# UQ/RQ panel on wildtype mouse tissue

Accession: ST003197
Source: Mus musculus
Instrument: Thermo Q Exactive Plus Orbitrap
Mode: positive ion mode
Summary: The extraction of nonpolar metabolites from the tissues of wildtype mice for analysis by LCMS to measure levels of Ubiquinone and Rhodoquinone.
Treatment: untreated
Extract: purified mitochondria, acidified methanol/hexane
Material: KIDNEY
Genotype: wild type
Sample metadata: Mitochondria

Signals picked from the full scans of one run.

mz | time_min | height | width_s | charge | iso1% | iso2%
743.587 | 4.52 | 8.1e4 | 9 | - | - | -
631.534 | 4.52 | 7.6e4 | 4 | - | - | -
982.723 | 4.52 | 7.5e4 | 5 | - | - | -
882.751 | 4.52 | 7.4e4 | 5 | - | - | -
923.771 | 4.52 | 7.2e4 | 6 | - | - | -
986.740 | 4.52 | 7.2e4 | 4 | 1 | 50 | -
841.681 | 4.52 | 7.2e4 | 8 | - | - | -
942.725 | 4.52 | 6.0e4 | 5 | - | - | -
838.674 | 4.53 | 1.7e5 | 4 | - | - | -
615.487 | 4.53 | 1.6e5 | 2 | - | - | -
948.745 | 4.53 | 1.5e5 | 5 | - | - | -
796.546 | 4.53 | 1.4e5 | 4 | 1 | 54 | -
946.719 | 4.53 | 1.4e5 | 5 | 1 | 58 | -
699.568 | 4.53 | 1.4e5 | 5 | - | - | -
806.257 | 4.53 | 1.3e5 | 4 | 1 | 61 | -
629.550 | 4.53 | 1.3e5 | 4 | - | - | -
828.702 | 4.53 | 1.2e5 | 4 | - | - | -
958.714 | 4.53 | 1.2e5 | 4 | - | - | -
805.569 | 4.53 | 1.2e5 | 6 | - | - | -
773.547 | 4.53 | 1.2e5 | 3 | - | - | -
839.663 | 4.53 | 1.1e5 | 4 | - | - | -
949.768 | 4.53 | 8.7e4 | 5 | - | - | -
921.743 | 4.53 | 8.2e4 | 4 | - | - | -
669.417 | 4.53 | 7.6e4 | 8 | - | - | -
879.577 | 4.53 | 7.5e4 | 2 | - | - | -
682.629 | 4.53 | 7.3e4 | 3 | - | - | -
832.993 | 4.53 | 7.3e4 | 3 | - | - | -
899.448 | 4.53 | 6.2e4 | 2 | - | - | -
743.435 | 4.53 | 5.8e4 | 4 | - | - | -
649.520 | 4.54 | 1.4e5 | 2 | - | - | -
717.423 | 4.54 | 1.3e5 | 2 | - | - | -
991.755 | 4.54 | 1.1e5 | 2 | - | - | -
695.446 | 4.54 | 1.0e5 | 4 | - | - | -
992.745 | 4.54 | 9.7e4 | 6 | - | - | -
713.460 | 4.54 | 9.4e4 | 4 | - | - | -
943.700 | 4.54 | 8.4e4 | 4 | - | - | -
855.728 | 4.54 | 8.3e4 | 6 | - | - | -
964.716 | 4.54 | 6.0e4 | 3 | 1 | 68 | -
712.469 | 4.55 | 1.6e5 | 4 | - | - | -
886.732 | 4.55 | 1.3e5 | 4 | - | - | -
